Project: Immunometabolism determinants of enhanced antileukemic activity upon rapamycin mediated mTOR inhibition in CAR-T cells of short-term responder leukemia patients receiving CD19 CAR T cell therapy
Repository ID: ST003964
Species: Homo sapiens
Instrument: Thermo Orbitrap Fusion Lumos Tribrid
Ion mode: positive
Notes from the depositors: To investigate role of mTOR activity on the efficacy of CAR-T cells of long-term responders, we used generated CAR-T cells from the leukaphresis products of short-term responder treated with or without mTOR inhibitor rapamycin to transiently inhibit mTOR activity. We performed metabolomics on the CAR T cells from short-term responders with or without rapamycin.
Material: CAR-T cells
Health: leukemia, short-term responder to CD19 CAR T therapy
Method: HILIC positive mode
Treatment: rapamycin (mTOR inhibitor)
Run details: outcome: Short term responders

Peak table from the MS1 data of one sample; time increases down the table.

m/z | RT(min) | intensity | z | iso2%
431.0374 | 12.37 | 2.6e5 | - | -
472.0961 | 12.37 | 2.6e5 | - | -
403.9432 | 12.37 | 2.2e5 | - | -
387.9782 | 12.37 | 2.0e5 | - | -
278.9098 | 12.37 | 1.9e5 | - | -
380.8581 | 12.37 | 1.6e5 | - | -
323.9390 | 12.37 | 1.3e5 | - | -
381.9611 | 12.38 | 5.5e5 | - | -
137.0458 | 12.38 | 5.3e5 | - | -
80.0495 | 12.38 | 4.3e5 | - | -
85.0284 | 12.38 | 3.0e5 | - | -
353.0287 | 12.38 | 2.2e5 | - | -
496.1075 | 12.38 | 1.7e5 | - | -
118.1226 | 12.39 | 1.0e6 | - | -
149.0574 | 12.39 | 3.9e5 | 1 | -
479.9380 | 12.39 | 3.6e5 | - | -
131.0338 | 12.39 | 2.7e5 | - | -
301.9573 | 12.39 | 2.1e5 | - | -
399.9341 | 12.39 | 1.7e5 | - | -
352.0553 | 12.39 | 1.2e5 | - | -
330.0732 | 12.40 | 1.4e6 | 1 | 6
349.0544 | 12.40 | 9.8e5 | 1 | -
428.0175 | 12.40 | 8.1e5 | 1 | -
330.0407 | 12.40 | 4.7e5 | 1 | -
152.0317 | 12.40 | 3.4e5 | - | -
295.1137 | 12.40 | 2.3e5 | - | -
79.0416 | 12.40 | 1.8e5 | - | -
179.0486 | 12.40 | 1.6e5 | - | -
585.8953 | 12.40 | 1.3e5 | - | -
102.1277 | 12.41 | 6.2e5 | - | -
120.9661 | 12.41 | 2.6e5 | - | -
242.0773 | 12.41 | 1.4e5 | - | -
563.9133 | 12.42 | 6.9e5 | 1 | 7
465.9366 | 12.42 | 4.9e5 | 1 | -
84.0474 | 12.42 | 1.3e5 | - | -
116.0106 | 12.43 | 2.8e5 | - | -
129.1023 | 12.43 | 2.1e5 | - | -
647.4584 | 12.43 | 1.4e5 | - | -
356.0757 | 12.43 | 1.4e5 | - | -
162.0761 | 12.43 | 1.3e5 | - | -
102.1277 | 12.45 | 6.1e5 | - | -
116.0107 | 12.45 | 5.3e5 | - | -
294.9382 | 12.45 | 3.5e5 | - | -
392.9149 | 12.45 | 3.1e5 | - | -
140.0107 | 12.45 | 2.3e5 | - | -
311.9646 | 12.45 | 2.3e5 | - | -
409.9415 | 12.45 | 2.1e5 | - | -
213.9876 | 12.45 | 1.8e5 | - | -
507.9177 | 12.45 | 1.5e5 | - | -
256.9279 | 12.45 | 1.3e5 | - | -
351.2059 | 12.47 | 1.5e5 | - | -
336.8942 | 12.48 | 9.5e5 | 1 | 4
433.8869 | 12.48 | 4.1e5 | - | -
218.9431 | 12.48 | 3.7e5 | - | -
297.9910 | 12.48 | 1.5e5 | - | -
490.8915 | 12.48 | 1.4e5 | - | -
243.0266 | 12.48 | 1.2e5 | - | -
120.9661 | 12.49 | 8.5e5 | - | -
514.8370 | 12.49 | 2.8e5 | - | -
391.8843 | 12.49 | 2.2e5 | - | -
518.8739 | 12.49 | 1.6e5 | - | -
400.9006 | 12.49 | 1.4e5 | - | -
414.8974 | 12.49 | 1.4e5 | - | -
598.8401 | 12.49 | 1.3e5 | - | -
278.8758 | 12.49 | 1.2e5 | - | -
528.8384 | 12.50 | 2.8e5 | - | -
420.8975 | 12.50 | 2.2e5 | - | -
378.9409 | 12.50 | 1.7e5 | - | -
353.9206 | 12.50 | 1.4e5 | - | -
146.9804 | 12.51 | 1.4e6 | - | -
350.8576 | 12.52 | 2.8e5 | - | -
430.8617 | 12.53 | 1.4e6 | - | -
102.1277 | 12.53 | 5.8e5 | - | -
448.8344 | 12.53 | 4.1e5 | - | -
81.0447 | 12.53 | 4.1e5 | - | -
88.0393 | 12.53 | 2.5e5 | - | -
450.8299 | 12.53 | 1.6e5 | - | -
295.9029 | 12.53 | 1.3e5 | - | -
293.0982 | 12.55 | 4.1e5 | - | -
549.8976 | 12.55 | 2.3e5 | - | -
219.0977 | 12.55 | 1.5e5 | - | -
355.0114 | 12.55 | 1.2e5 | - | -
106.0863 | 12.56 | 3.6e5 | - | -
522.8451 | 12.56 | 2.1e5 | 1 | -
116.0342 | 12.56 | 2.0e5 | - | -
188.1758 | 12.56 | 1.8e5 | - | -
316.0248 | 12.56 | 1.4e5 | - | -
74.0236 | 12.56 | 1.3e5 | - | -
156.0268 | 12.57 | 3.5e5 | - | -
414.8842 | 12.57 | 3.4e5 | - | -
88.0393 | 12.57 | 3.3e5 | - | -
373.9113 | 12.57 | 2.2e5 | - | -
249.1082 | 12.57 | 1.3e5 | - | -
462.9442 | 12.57 | 1.2e5 | - | -
414.0018 | 12.58 | 2.6e5 | 1 | -
451.9209 | 12.58 | 1.4e5 | - | -
124.0869 | 12.59 | 3.9e5 | 1 | -
130.0499 | 12.59 | 3.6e5 | - | -
306.0756 | 12.59 | 3.4e5 | 1 | -
104.9923 | 12.59 | 2.5e5 | - | -
